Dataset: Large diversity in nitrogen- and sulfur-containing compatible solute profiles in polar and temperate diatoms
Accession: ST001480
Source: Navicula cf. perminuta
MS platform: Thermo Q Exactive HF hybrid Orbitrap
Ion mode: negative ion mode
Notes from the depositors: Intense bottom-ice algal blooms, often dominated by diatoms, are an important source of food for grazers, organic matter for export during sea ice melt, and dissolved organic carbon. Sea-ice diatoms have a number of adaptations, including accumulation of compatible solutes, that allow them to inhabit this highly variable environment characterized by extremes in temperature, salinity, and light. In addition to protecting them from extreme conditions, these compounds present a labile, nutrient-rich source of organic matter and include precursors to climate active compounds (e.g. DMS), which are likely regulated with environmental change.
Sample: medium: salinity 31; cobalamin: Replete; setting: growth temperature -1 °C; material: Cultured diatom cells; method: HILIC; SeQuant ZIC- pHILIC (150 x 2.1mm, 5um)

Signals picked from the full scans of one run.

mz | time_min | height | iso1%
114.019 | 8.16 | 6.9e4 | -
214.957 | 8.18 | 1.8e5 | -
61.005 | 8.18 | 1.5e5 | -
368.958 | 8.18 | 8.8e4 | -
138.986 | 8.18 | 5.8e4 | -
286.912 | 8.19 | 1.2e5 | -
258.976 | 8.19 | 8.7e4 | -
63.999 | 8.19 | 7.5e4 | -
213.073 | 8.21 | 9.4e4 | -
60.973 | 8.21 | 8.7e4 | -
256.237 | 8.22 | 1.0e5 | -
101.060 | 8.22 | 8.1e4 | -
60.983 | 8.24 | 6.4e5 | -
325.184 | 8.25 | 6.4e4 | -
96.984 | 8.25 | 6.3e4 | -
61.001 | 8.32 | 2.3e5 | -
61.003 | 8.32 | 1.7e5 | -
87.044 | 8.32 | 8.9e4 | -
60.869 | 8.35 | 2.0e5 | -
61.027 | 8.35 | 1.4e5 | -
130.040 | 8.36 | 4.3e5 | -
120.056 | 8.36 | 3.8e5 | -
157.051 | 8.36 | 3.8e5 | -
131.035 | 8.36 | 3.5e5 | -
171.067 | 8.36 | 3.5e5 | -
121.051 | 8.36 | 3.4e5 | -
133.051 | 8.36 | 3.3e5 | -
118.040 | 8.36 | 3.0e5 | -
107.043 | 8.36 | 2.9e5 | -
147.067 | 8.36 | 1.9e5 | -
150.066 | 8.36 | 1.6e5 | -
146.072 | 8.36 | 1.5e5 | -
175.062 | 8.36 | 1.2e5 | -
123.055 | 8.36 | 1.2e5 | -
89.013 | 8.36 | 1.1e5 | -
171.138 | 8.36 | 6.9e4 | -
81.045 | 8.39 | 8.5e4 | -
155.910 | 8.39 | 7.5e4 | -
227.201 | 8.39 | 4.6e4 | -
101.060 | 8.41 | 6.1e4 | -
